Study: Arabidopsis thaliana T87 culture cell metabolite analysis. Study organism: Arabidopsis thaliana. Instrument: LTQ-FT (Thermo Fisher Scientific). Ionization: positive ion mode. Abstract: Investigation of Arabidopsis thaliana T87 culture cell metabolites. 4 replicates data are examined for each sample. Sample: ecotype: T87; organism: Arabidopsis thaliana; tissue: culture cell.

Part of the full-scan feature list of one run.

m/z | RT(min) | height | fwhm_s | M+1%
1034.525 | 32.04 | 3.8e4 | 13 | -
1143.533 | 32.04 | 2.2e4 | 6 | -
1086.606 | 32.07 | 3.8e4 | 13 | -
1086.455 | 32.07 | 2.5e4 | 9 | -
1034.865 | 32.08 | 3.2e4 | 6 | -
1143.216 | 32.10 | 3.3e4 | 6 | -
249.206 | 32.16 | 3.4e4 | 74 | -
1034.478 | 32.18 | 3.9e4 | 6 | -
906.002 | 32.21 | 3.1e4 | 5 | -
1087.153 | 32.22 | 3.1e4 | 10 | -
1086.455 | 32.24 | 2.2e4 | 8 | -
1207.005 | 32.27 | 3.2e4 | 9 | -
1143.321 | 32.27 | 2.2e4 | 6 | -
1086.205 | 32.33 | 3.6e4 | 6 | -
1035.433 | 32.34 | 3.5e4 | 10 | -
987.820 | 32.39 | 3.1e4 | 7 | -
1143.742 | 32.40 | 3.5e4 | 10 | -
1143.475 | 32.44 | 3.9e4 | 13 | -
836.003 | 32.45 | 3.5e4 | 10 | -
989.686 | 32.45 | 2.8e4 | 7 | -
905.335 | 32.45 | 2.7e4 | 7 | -
1143.317 | 32.51 | 3.5e4 | 9 | -
944.743 | 32.54 | 3.5e4 | 7 | -
1086.506 | 32.57 | 3.4e4 | 6 | -
1088.650 | 32.57 | 3.3e4 | 17 | -
1086.404 | 32.57 | 3.2e4 | 6 | -
989.600 | 32.60 | 3.5e4 | 7 | -
1086.454 | 32.62 | 3.4e4 | 7 | -
987.775 | 32.62 | 3.3e4 | 18 | -
1086.203 | 32.63 | 2.9e4 | 15 | -
1034.814 | 32.65 | 2.8e4 | 7 | -
1143.317 | 32.67 | 3.1e4 | 6 | -
1086.252 | 32.68 | 3.3e4 | 9 | -
1034.764 | 32.70 | 3.2e4 | 10 | -
1143.686 | 32.73 | 2.4e4 | 12 | -
1034.572 | 32.74 | 3.3e4 | 24 | -
1143.264 | 32.74 | 2.5e4 | 4 | -
944.657 | 32.77 | 3.9e4 | 12 | -
944.698 | 32.80 | 3.9e4 | 18 | -
1086.504 | 32.82 | 3.1e4 | 11 | -
987.502 | 32.87 | 3.7e4 | 18 | -
987.593 | 32.88 | 3.3e4 | 22 | -
906.039 | 32.88 | 2.6e4 | 7 | -
1086.452 | 32.90 | 3.9e4 | 12 | -
1086.153 | 32.90 | 3.7e4 | 11 | -
869.242 | 32.90 | 2.4e4 | 8 | -
944.743 | 32.91 | 4.0e4 | 11 | -
1086.552 | 32.93 | 3.6e4 | 6 | -
987.413 | 32.93 | 2.2e4 | 11 | -
944.918 | 32.96 | 3.2e4 | 11 | -
987.548 | 32.97 | 3.5e4 | 28 | -
1086.202 | 32.97 | 3.5e4 | 10 | -
944.787 | 32.99 | 2.8e4 | 12 | -
1036.721 | 32.99 | 2.3e4 | 10 | -
944.568 | 33.03 | 3.7e4 | 12 | -
988.321 | 33.03 | 2.4e4 | 10 | -
1086.457 | 33.08 | 3.4e4 | 18 | -
249.206 | 33.08 | 2.9e4 | 18 | -
987.777 | 33.11 | 4.0e4 | 6 | -
1145.690 | 33.11 | 4.0e4 | 6 | -
1034.764 | 33.13 | 3.0e4 | 11 | -
1036.861 | 33.13 | 2.0e4 | 8 | -
905.545 | 33.14 | 3.9e4 | 6 | -
987.912 | 33.14 | 3.8e4 | 16 | -
1087.301 | 33.14 | 2.9e4 | 9 | -
1034.574 | 33.16 | 3.8e4 | 14 | -
990.684 | 33.17 | 2.1e4 | 8 | -
1035.242 | 33.19 | 3.6e4 | 9 | -
1036.715 | 33.19 | 2.8e4 | 6 | -
1036.671 | 33.19 | 2.2e4 | 10 | -
1086.050 | 33.19 | 1.8e4 | 6 | -
989.687 | 33.22 | 3.0e4 | 7 | -
987.413 | 33.22 | 2.8e4 | 6 | -
870.005 | 33.22 | 1.6e4 | 7 | -
1143.267 | 33.23 | 2.6e4 | 18 | -
987.729 | 33.23 | 2.2e4 | 8 | -
1037.102 | 33.23 | 2.1e4 | 9 | -
1206.834 | 33.23 | 1.9e4 | 12 | -
987.818 | 33.25 | 2.2e4 | 8 | -
987.505 | 33.28 | 3.8e4 | 6 | -
1207.004 | 33.28 | 3.2e4 | 16 | -
1143.583 | 33.28 | 3.1e4 | 6 | -
538.157 | 33.30 | 2.9e4 | 8 | -
1143.372 | 33.30 | 2.7e4 | 23 | -
905.378 | 33.31 | 4.0e4 | 21 | -
1087.402 | 33.31 | 3.4e4 | 9 | -
1086.152 | 33.36 | 2.4e4 | 20 | 134
1087.103 | 33.36 | 2.2e4 | 9 | -
1034.525 | 33.37 | 2.5e4 | 10 | -
249.206 | 33.39 | 2.9e4 | 22 | -
1034.716 | 33.42 | 3.3e4 | 26 | -
987.865 | 33.42 | 2.3e4 | 6 | -
869.486 | 33.45 | 1.7e4 | 6 | -
1087.152 | 33.45 | 1.5e4 | 6 | -
1143.267 | 33.48 | 2.4e4 | 8 | -
944.785 | 33.50 | 2.6e4 | 6 | -
1143.478 | 33.53 | 3.0e4 | 10 | -
1037.003 | 33.53 | 1.7e4 | 7 | -
1146.059 | 33.53 | 1.5e4 | 7 | -
944.742 | 33.54 | 3.2e4 | 16 | -
